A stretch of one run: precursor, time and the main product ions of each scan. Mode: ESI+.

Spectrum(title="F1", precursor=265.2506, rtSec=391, m_z=np.array([97.0824, 97.1012, 111.1145, 121.0772, 125.0881, 165.1610, 177.1631, 178.1698, 181.1953, 210.1858, 231.1075, 247.2155, 247.2432, 248.2299, 249.0361, 249.1300, 249.2542, 265.2475]), rel=np.array([7, 20, 9, 10, 2, 9, 9, 9, 11, 14, 8, 10, 9, 7, 3, 10, 13, 100]))

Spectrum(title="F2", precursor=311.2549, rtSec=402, m_z=np.array([97.0967, 121.0985, 126.1115, 127.0922, 137.1379, 149.0650, 170.0821, 183.0944, 183.1477, 195.1767, 197.1595, 211.1719, 251.1967, 265.2588, 266.2316, 293.2112, 294.2487, 311.2538]), rel=np.array([4, 3, 4, 3, 4, 3, 3, 3, 4, 3, 4, 3, 4, 3, 3, 3, 8, 100]))

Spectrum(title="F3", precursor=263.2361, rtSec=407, m_z=np.array([81.0728, 93.0648, 95.0677, 95.0836, 107.0852, 109.0718, 113.0973, 120.0903, 121.0663, 149.1261, 161.1278, 165.1599, 175.1424, 207.1669, 245.1642, 245.2236, 261.1218, 263.2328]), rel=np.array([3, 6, 4, 8, 6, 5, 4, 5, 4, 4, 6, 7, 3, 4, 4, 22, 3, 100]))

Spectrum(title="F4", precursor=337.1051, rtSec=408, m_z=np.array([89.0617, 95.0840, 99.0855, 114.0854, 123.1243, 141.1227, 151.1040, 157.0854, 177.1649, 193.2056, 197.0554, 248.1311, 299.8051, 303.2377, 320.2023, 335.0975, 335.2082, 337.1031]), rel=np.array([2, 2, 1, 2, 1, 1, 2, 1, 1, 1, 1, 1, 1, 1, 2, 1, 1, 100]))

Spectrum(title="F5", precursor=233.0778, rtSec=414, m_z=np.array([232.1652, 233.0499, 233.0792, 233.1575, 233.2090]), rel=np.array([2, 23, 100, 6, 2]))

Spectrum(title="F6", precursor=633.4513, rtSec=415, m_z=np.array([251.0646, 265.1804, 267.1069, 300.2541, 311.2527, 316.1380, 337.1004, 347.1996, 347.2438, 350.1858, 355.2837, 439.1773, 443.3110, 537.3758, 630.4269, 631.3691, 631.4282, 633.4520]), rel=np.array([1, 2, 2, 2, 4, 1, 12, 2, 3, 2, 3, 2, 2, 1, 2, 3, 4, 100]))

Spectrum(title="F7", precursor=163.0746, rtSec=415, m_z=np.array([105.0340, 163.0744]), rel=np.array([64, 100]))

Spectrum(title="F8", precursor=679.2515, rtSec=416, m_z=np.array([337.1044, 338.0631, 338.1045, 355.2819, 365.1336, 366.1413, 367.1456, 677.4783]), rel=np.array([44, 3, 10, 4, 100, 14, 4, 43]))

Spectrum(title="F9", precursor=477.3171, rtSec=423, m_z=np.array([165.0889, 167.0603, 183.0984, 184.1083, 209.2068, 223.0941, 233.1850, 247.1307, 248.1454, 249.1500, 297.0871, 317.2117, 335.2188, 336.2231, 417.2827, 475.2883, 475.3372, 477.3154]), rel=np.array([16, 9, 25, 13, 8, 11, 8, 34, 8, 17, 9, 10, 81, 16, 12, 11, 15, 100]))

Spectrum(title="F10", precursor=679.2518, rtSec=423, m_z=np.array([247.1283, 337.1025, 338.1057, 339.1051, 365.1352, 366.1383, 367.1450, 677.3963, 677.4906]), rel=np.array([4, 52, 9, 3, 100, 27, 4, 6, 24]))

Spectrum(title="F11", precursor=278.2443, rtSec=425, m_z=np.array([95.0848, 99.0729, 113.0628, 145.0987, 149.1226, 155.1032, 165.1642, 173.1317, 179.1582, 182.1261, 191.0846, 203.0758, 205.1159, 209.1520, 235.9413, 278.2456]), rel=np.array([14, 7, 7, 7, 11, 10, 8, 6, 8, 5, 9, 10, 5, 7, 3, 100]))

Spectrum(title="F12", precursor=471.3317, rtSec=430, m_z=np.array([143.1030, 151.1100, 189.1098, 207.1389, 219.1757, 233.0727, 236.1221, 293.2823, 393.3599, 407.3353, 437.3363, 451.2865, 452.3528, 455.3185, 455.3533, 456.3478, 469.2958, 469.3336]), rel=np.array([66, 49, 63, 45, 55, 46, 43, 55, 68, 43, 91, 45, 80, 100, 87, 73, 87, 63]))

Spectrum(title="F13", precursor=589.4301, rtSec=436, m_z=np.array([209.1304, 209.1553, 277.2169, 279.2215, 304.2188, 304.2550, 305.2351, 305.2607, 306.2226, 306.2602, 311.2374, 411.3185, 411.3649, 429.3735, 430.3885, 587.3159, 587.3958, 589.4238]), rel=np.array([3, 3, 4, 2, 4, 10, 3, 8, 2, 4, 3, 2, 16, 3, 3, 2, 3, 100]))

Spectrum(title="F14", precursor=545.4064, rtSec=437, m_z=np.array([101.0698, 191.1037, 208.0445, 221.1081, 243.1773, 251.1042, 324.1848, 327.2269, 333.2393, 336.2216, 337.0971, 501.3622, 525.4233, 530.3658, 543.2939, 543.3791, 543.4583, 545.4027]), rel=np.array([2, 2, 2, 2, 2, 2, 2, 2, 2, 2, 4, 2, 2, 2, 3, 3, 3, 100]))

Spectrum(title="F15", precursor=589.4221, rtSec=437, m_z=np.array([122.0945, 233.0800, 251.1988, 253.1932, 277.2149, 279.2259, 291.2286, 308.1899, 309.2040, 364.2474, 411.2383, 411.3521, 412.2798, 430.3919, 491.3817, 571.3659, 586.4007, 587.3866]), rel=np.array([33, 43, 31, 42, 42, 35, 33, 42, 38, 38, 31, 100, 31, 34, 33, 32, 42, 65]))

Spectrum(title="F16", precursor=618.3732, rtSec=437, m_z=np.array([226.0441, 261.1084, 265.1349, 287.9480, 295.2281, 335.1685, 336.1721, 337.0273, 337.1032, 338.0626, 338.0945, 339.1125, 525.4653, 615.3469, 615.4297, 615.4933, 616.3951, 616.4420]), rel=np.array([3, 5, 5, 4, 3, 12, 5, 5, 100, 6, 10, 4, 4, 6, 17, 5, 6, 9]))

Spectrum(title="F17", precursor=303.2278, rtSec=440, m_z=np.array([145.0795, 201.1445, 259.2358, 276.8724, 284.2457, 301.2162, 303.2251]), rel=np.array([4, 2, 3, 2, 4, 4, 100]))

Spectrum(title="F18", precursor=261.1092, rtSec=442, m_z=np.array([151.1065, 151.1517, 159.0730, 161.1208, 161.9040, 190.9250, 226.1175, 235.1548, 245.1991, 245.2309, 261.1103]), rel=np.array([3, 5, 5, 3, 4, 3, 3, 6, 5, 6, 100]))

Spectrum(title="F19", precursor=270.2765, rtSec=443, m_z=np.array([175.1197, 214.2152, 228.1499, 252.2093, 255.2322, 270.2769]), rel=np.array([5, 5, 6, 3, 3, 100]))

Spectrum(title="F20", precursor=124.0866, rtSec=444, m_z=np.array([123.9680, 124.0079, 124.0805, 124.1232]), rel=np.array([12, 11, 100, 5]))

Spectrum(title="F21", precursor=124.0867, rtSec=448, m_z=np.array([124.0850]), rel=np.array([100]))

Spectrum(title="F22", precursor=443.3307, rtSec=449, m_z=np.array([95.0858, 115.0827, 141.0905, 177.0964, 179.0653, 201.1470, 205.1900, 209.1048, 251.7995, 263.1923, 299.2388, 385.2965, 423.3656, 427.3174, 427.3540, 441.3235, 441.3549, 443.3357]), rel=np.array([13, 7, 6, 9, 6, 7, 9, 6, 6, 7, 6, 7, 7, 9, 7, 20, 8, 100]))

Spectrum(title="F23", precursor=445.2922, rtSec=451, m_z=np.array([138.0990, 185.0940, 221.1938, 233.0733, 249.2598, 281.2035, 286.2379, 287.1955, 297.2177, 301.1564, 301.2112, 302.2208, 397.3402, 410.3572, 426.8244, 427.3477, 428.3555, 443.3268]), rel=np.array([5, 5, 5, 9, 6, 5, 5, 7, 5, 7, 100, 9, 6, 6, 5, 27, 16, 51]))

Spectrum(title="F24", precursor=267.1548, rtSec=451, m_z=np.array([134.1033, 153.9948, 163.1502, 191.0477, 209.1146, 231.0850, 238.2080, 249.1255, 249.1468, 251.2108, 254.2262, 265.2353, 267.1564]), rel=np.array([12, 7, 11, 6, 5, 8, 8, 9, 10, 8, 3, 4, 100]))

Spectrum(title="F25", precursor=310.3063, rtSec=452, m_z=np.array([95.0716, 182.1567, 183.1599, 183.1766, 227.1866, 233.0867, 275.2098, 279.2350, 291.2795, 292.1103, 293.2063, 293.2448, 308.1370, 308.2733, 310.3096]), rel=np.array([11, 5, 7, 12, 11, 9, 13, 9, 8, 10, 8, 10, 11, 18, 100]))

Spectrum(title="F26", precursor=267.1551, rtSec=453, m_z=np.array([107.0795, 139.0691, 163.1319, 197.1204, 205.1196, 211.0901, 249.1379, 249.1645, 250.1356, 265.2501, 267.1558]), rel=np.array([9, 10, 15, 11, 16, 5, 8, 12, 11, 10, 100]))

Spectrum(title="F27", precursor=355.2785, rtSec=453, m_z=np.array([85.0932, 97.0367, 123.1208, 197.0929, 225.1896, 263.2250, 263.2419, 277.2092, 297.2852, 322.2156, 331.2945, 332.2705, 335.2443, 349.2990, 353.2193, 353.2870, 353.3607, 355.2816]), rel=np.array([5, 4, 6, 4, 5, 6, 7, 5, 6, 5, 7, 14, 4, 6, 4, 5, 6, 100]))

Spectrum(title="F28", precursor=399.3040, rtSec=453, m_z=np.array([81.0674, 136.1241, 149.0987, 157.0788, 191.1712, 202.0713, 204.1177, 213.1868, 315.2361, 339.2285, 353.1517, 353.3319, 363.3145, 380.3223, 382.3332, 397.2905, 397.3409, 399.3067]), rel=np.array([9, 8, 8, 7, 9, 10, 9, 9, 5, 7, 7, 8, 5, 14, 6, 18, 13, 100]))

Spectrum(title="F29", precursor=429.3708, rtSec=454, m_z=np.array([111.1129, 149.1219, 165.0888, 175.1035, 185.1238, 199.1435, 225.2114, 247.2392, 255.1915, 283.2655, 317.2413, 393.3104, 393.3553, 411.3664, 412.3345, 427.2912, 427.3650, 429.3644]), rel=np.array([11, 11, 11, 12, 19, 15, 11, 15, 12, 10, 12, 36, 18, 44, 12, 18, 18, 100]))

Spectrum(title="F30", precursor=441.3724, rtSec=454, m_z=np.array([123.1113, 125.1304, 159.0801, 171.1168, 201.1458, 205.1897, 217.1620, 219.1767, 231.2159, 235.1658, 236.1689, 269.2250, 270.2285, 405.3090, 405.3433, 423.3647, 424.3573, 441.3668]), rel=np.array([19, 26, 19, 40, 22, 39, 29, 20, 29, 21, 24, 29, 21, 20, 28, 87, 45, 100]))

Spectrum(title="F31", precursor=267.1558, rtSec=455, m_z=np.array([96.0929, 127.1529, 189.1172, 213.0972, 231.2099, 249.1580, 265.1356, 265.2258, 267.1537]), rel=np.array([12, 13, 6, 12, 15, 7, 10, 3, 100]))

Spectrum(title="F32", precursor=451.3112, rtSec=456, m_z=np.array([95.0837, 123.0773, 131.0856, 133.1031, 173.1110, 191.1372, 279.2272, 283.2603, 303.2188, 304.2393, 407.2744, 414.3453, 421.3549, 431.3023, 431.3421, 448.3327, 449.2400, 449.3363]), rel=np.array([12, 8, 9, 7, 8, 8, 8, 8, 10, 9, 8, 9, 7, 7, 18, 41, 10, 100]))

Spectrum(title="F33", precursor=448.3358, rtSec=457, m_z=np.array([166.0423, 187.0877, 189.1227, 251.1645, 252.1502, 259.0310, 303.2374, 319.2150, 329.2244, 393.3486, 395.3334, 429.3431, 430.3802, 432.3502, 446.2414, 446.2840, 446.3692, 448.3404]), rel=np.array([3, 3, 4, 3, 3, 4, 3, 5, 3, 6, 4, 3, 3, 3, 4, 5, 5, 100]))

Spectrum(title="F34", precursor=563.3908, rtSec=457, m_z=np.array([107.0857, 124.0510, 165.0912, 207.1344, 208.1045, 221.1134, 249.1444, 251.1208, 252.1369, 266.1470, 267.1555, 268.1605, 298.1399, 337.0897, 365.2591, 561.3294, 561.3702, 563.3937]), rel=np.array([7, 9, 21, 100, 8, 7, 19, 25, 7, 26, 29, 8, 31, 9, 6, 13, 23, 73]))

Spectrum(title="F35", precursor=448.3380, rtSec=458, m_z=np.array([132.0985, 135.1115, 166.9859, 169.0851, 193.1207, 272.1591, 276.2062, 303.2262, 303.2534, 323.1997, 360.2709, 390.1745, 411.3525, 431.3453, 445.2184, 445.3808, 446.3485, 448.3437]), rel=np.array([13, 15, 15, 25, 14, 13, 15, 25, 16, 15, 17, 25, 14, 21, 22, 17, 23, 100]))

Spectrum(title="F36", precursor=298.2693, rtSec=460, m_z=np.array([97.0994, 101.0670, 103.0690, 123.0830, 155.1336, 201.1436, 213.2223, 239.2309, 240.2414, 251.2436, 257.2092, 257.2499, 258.2543, 261.2579, 265.2497, 275.2488, 281.2563, 296.2832]), rel=np.array([43, 31, 35, 38, 32, 43, 31, 52, 34, 31, 52, 100, 69, 35, 37, 34, 31, 76]))

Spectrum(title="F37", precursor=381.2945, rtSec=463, m_z=np.array([109.0934, 133.0983, 142.1131, 165.1385, 166.1582, 168.0766, 170.9945, 171.1013, 173.1319, 195.1084, 222.1628, 338.0780, 339.1799, 357.2043, 358.1408, 366.3269, 379.2790, 381.2910]), rel=np.array([5, 5, 7, 9, 8, 5, 5, 6, 5, 6, 5, 6, 7, 6, 6, 6, 69, 100]))

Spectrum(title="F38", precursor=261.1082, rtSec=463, m_z=np.array([234.0388]), rel=np.array([100]))

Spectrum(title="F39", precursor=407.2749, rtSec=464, m_z=np.array([107.0876, 141.1576, 145.1399, 221.0520, 252.1325, 267.2032, 293.0364, 309.2552, 343.3101, 346.2726, 352.1761, 389.3253, 405.2392, 405.2694, 405.3047, 405.3510, 405.4255, 407.2777]), rel=np.array([10, 9, 9, 16, 8, 9, 8, 10, 10, 9, 10, 9, 10, 14, 15, 9, 9, 100]))

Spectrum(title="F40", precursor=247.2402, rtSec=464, m_z=np.array([111.1213, 123.1030, 124.0643, 124.0862, 135.1153, 161.1335, 165.1177, 177.1606, 191.1455, 205.1949]), rel=np.array([15, 17, 25, 100, 58, 23, 19, 27, 25, 23]))

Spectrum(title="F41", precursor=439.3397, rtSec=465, m_z=np.array([135.1085, 160.0729, 161.1311, 182.1220, 201.1997, 215.1772, 257.1470, 296.2249, 308.2088, 311.2488, 311.2798, 312.2848, 313.2575, 373.3577, 420.3558, 422.2369, 437.3200, 437.3622]), rel=np.array([18, 17, 17, 25, 25, 27, 19, 23, 19, 24, 53, 21, 18, 19, 27, 19, 100, 30]))

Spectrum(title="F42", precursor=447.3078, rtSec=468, m_z=np.array([89.0592, 149.1113, 187.1520, 209.1248, 215.1335, 228.1907, 229.1584, 233.0800, 273.2539, 303.1601, 303.2273, 304.2302, 427.3499, 429.3348, 445.2332, 445.2887, 445.3624, 447.3076]), rel=np.array([6, 8, 6, 6, 9, 6, 9, 8, 7, 9, 100, 48, 9, 7, 36, 11, 32, 43]))

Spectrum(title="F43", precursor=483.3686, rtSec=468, m_z=np.array([101.0837, 193.0336, 207.1012, 238.2275, 239.2392, 265.2518, 289.0952, 361.2149, 368.1816, 402.3488, 434.3801, 442.2860, 442.3324, 445.3341, 465.3688, 481.2501, 481.3565, 483.3735]), rel=np.array([14, 16, 15, 18, 15, 15, 14, 17, 15, 18, 14, 24, 30, 16, 27, 25, 100, 69]))

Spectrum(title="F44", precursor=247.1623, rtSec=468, m_z=np.array([95.0880, 121.1001, 124.0850, 148.0749, 165.1130, 166.0990, 190.1201, 191.1802, 206.1502, 245.2389, 247.1616]), rel=np.array([48, 21, 89, 25, 23, 14, 13, 16, 12, 15, 100]))

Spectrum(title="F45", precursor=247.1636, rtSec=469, m_z=np.array([121.1029, 124.0864, 135.0758, 148.0648, 174.1338, 191.1046]), rel=np.array([37, 100, 14, 20, 15, 22]))

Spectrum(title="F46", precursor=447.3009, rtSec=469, m_z=np.array([111.1171, 159.1159, 167.0677, 199.1432, 227.1652, 303.2327, 304.2339, 333.1101, 359.2976, 385.3519, 389.1762, 409.3438, 427.3651, 445.1215, 445.2263, 445.3190, 445.3663, 447.3048]), rel=np.array([5, 7, 12, 9, 5, 100, 28, 5, 5, 5, 5, 7, 9, 5, 25, 11, 12, 27]))

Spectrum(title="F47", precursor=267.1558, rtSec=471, m_z=np.array([95.0785, 97.0931, 121.1010, 123.1163, 164.1128, 173.0835, 223.2362, 247.2171, 248.2305, 250.1587, 251.2024, 265.1478, 265.2470, 267.1547]), rel=np.array([10, 14, 10, 12, 11, 9, 8, 11, 9, 11, 8, 9, 8, 100]))

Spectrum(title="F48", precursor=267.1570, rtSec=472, m_z=np.array([209.1895, 220.1266, 223.1857, 249.1304, 249.1603, 265.1299, 265.2658, 267.1538]), rel=np.array([7, 9, 7, 2, 6, 10, 3, 100]))

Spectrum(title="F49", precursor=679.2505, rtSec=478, m_z=np.array([337.1017, 338.1068, 365.1334, 366.1364, 367.1414]), rel=np.array([47, 9, 100, 27, 4]))

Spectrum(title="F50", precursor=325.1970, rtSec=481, m_z=np.array([97.0637, 109.1033, 127.1239, 185.1635, 227.2087, 247.2423, 265.2459, 283.2581, 283.2771, 284.2751, 287.0429, 293.1667, 305.1723, 305.2018, 307.2668, 323.1875, 323.2822, 325.1985]), rel=np.array([8, 13, 10, 8, 9, 14, 10, 7, 12, 10, 13, 8, 8, 7, 9, 10, 8, 100]))

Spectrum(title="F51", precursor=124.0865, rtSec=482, m_z=np.array([123.0930, 124.0406, 124.0859, 124.4688]), rel=np.array([15, 16, 100, 5]))

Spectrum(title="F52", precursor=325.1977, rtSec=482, m_z=np.array([127.1157, 181.1537, 183.1418, 187.1534, 205.1807, 215.1351, 223.1969, 223.2424, 231.1585, 247.2159, 247.2422, 265.2491, 283.2409, 284.2738, 289.2870, 307.2637, 323.2428, 323.2806]), rel=np.array([31, 54, 54, 54, 33, 31, 36, 41, 37, 30, 100, 46, 33, 30, 34, 39, 35, 40]))

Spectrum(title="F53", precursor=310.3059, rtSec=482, m_z=np.array([98.0602, 159.0798, 185.1728, 192.1387, 209.1134, 220.2101, 237.0353, 245.7610, 258.8455, 275.1775, 291.1731, 293.2238, 294.1580, 310.3017]), rel=np.array([20, 30, 14, 20, 19, 19, 15, 10, 5, 6, 15, 17, 11, 100]))

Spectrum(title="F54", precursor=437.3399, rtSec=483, m_z=np.array([163.1451, 175.1483, 206.1965, 219.1721, 222.1352, 239.0843, 262.1615, 279.2089, 279.2712, 283.2365, 283.2697, 297.1688, 359.2881, 367.1365, 419.3132, 420.3348, 435.3190, 437.3399]), rel=np.array([2, 2, 2, 2, 2, 2, 2, 3, 2, 2, 2, 2, 2, 2, 2, 2, 3, 100]))

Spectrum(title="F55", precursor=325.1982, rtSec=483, m_z=np.array([85.0678, 93.0497, 95.0820, 114.1008, 127.1426, 137.0797, 163.0773, 195.1731, 199.1243, 212.1953, 241.2089, 265.2088, 265.2513, 283.2458, 304.2532, 307.2700, 323.2487, 325.2003]), rel=np.array([5, 10, 4, 6, 5, 10, 5, 8, 5, 8, 10, 5, 9, 12, 5, 6, 5, 100]))

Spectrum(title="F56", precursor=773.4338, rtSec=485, m_z=np.array([185.0762, 187.1080, 262.1069, 337.1097, 338.1058, 367.2626, 431.2607, 447.2224, 457.3199, 459.2107, 459.3221, 460.2441, 460.3243, 461.3936, 477.3058, 770.5585, 771.5037, 771.5764]), rel=np.array([4, 4, 4, 43, 9, 5, 4, 4, 6, 5, 100, 6, 35, 7, 4, 4, 5, 4]))

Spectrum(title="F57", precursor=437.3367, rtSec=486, m_z=np.array([135.1028, 151.1036, 173.0873, 187.1464, 188.0704, 189.1443, 197.1342, 201.1663, 211.0985, 243.2125, 271.2392, 285.2687, 323.2329, 421.3083, 421.3795, 435.2874, 435.3322, 437.3417]), rel=np.array([8, 9, 15, 8, 10, 11, 9, 10, 12, 8, 10, 9, 12, 10, 11, 12, 9, 100]))

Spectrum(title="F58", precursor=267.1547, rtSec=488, m_z=np.array([181.1201, 191.0994, 211.0945, 265.1413, 267.1582]), rel=np.array([5, 2, 8, 8, 100]))

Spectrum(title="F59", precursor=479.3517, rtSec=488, m_z=np.array([104.9832, 107.0817, 113.0797, 169.0457, 181.0856, 198.1266, 202.1582, 215.1713, 221.1155, 221.1861, 224.0452, 303.2273, 305.2008, 339.2857, 381.3181, 477.3082, 477.3646, 479.3568]), rel=np.array([24, 26, 26, 22, 16, 21, 18, 27, 25, 20, 17, 21, 20, 25, 21, 32, 55, 100]))

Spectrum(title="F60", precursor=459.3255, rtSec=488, m_z=np.array([109.1192, 123.1142, 124.1224, 197.1348, 221.1536, 251.0763, 255.1688, 287.2441, 315.2682, 438.3969, 439.3530, 440.3467, 441.3430, 441.3716, 457.2589, 457.3503, 457.3724, 459.3236]), rel=np.array([16, 13, 18, 21, 17, 21, 18, 16, 13, 12, 24, 26, 13, 26, 21, 61, 43, 100]))

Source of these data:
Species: Homo sapiens
Acquired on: maXis
Preparation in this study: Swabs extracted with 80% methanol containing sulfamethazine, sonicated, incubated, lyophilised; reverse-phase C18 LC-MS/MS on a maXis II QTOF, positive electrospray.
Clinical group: deceased
Extract: 80% methanol
Treatment: decomposition of donor body outdoors
Method: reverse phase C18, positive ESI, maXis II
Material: skin swab
Title: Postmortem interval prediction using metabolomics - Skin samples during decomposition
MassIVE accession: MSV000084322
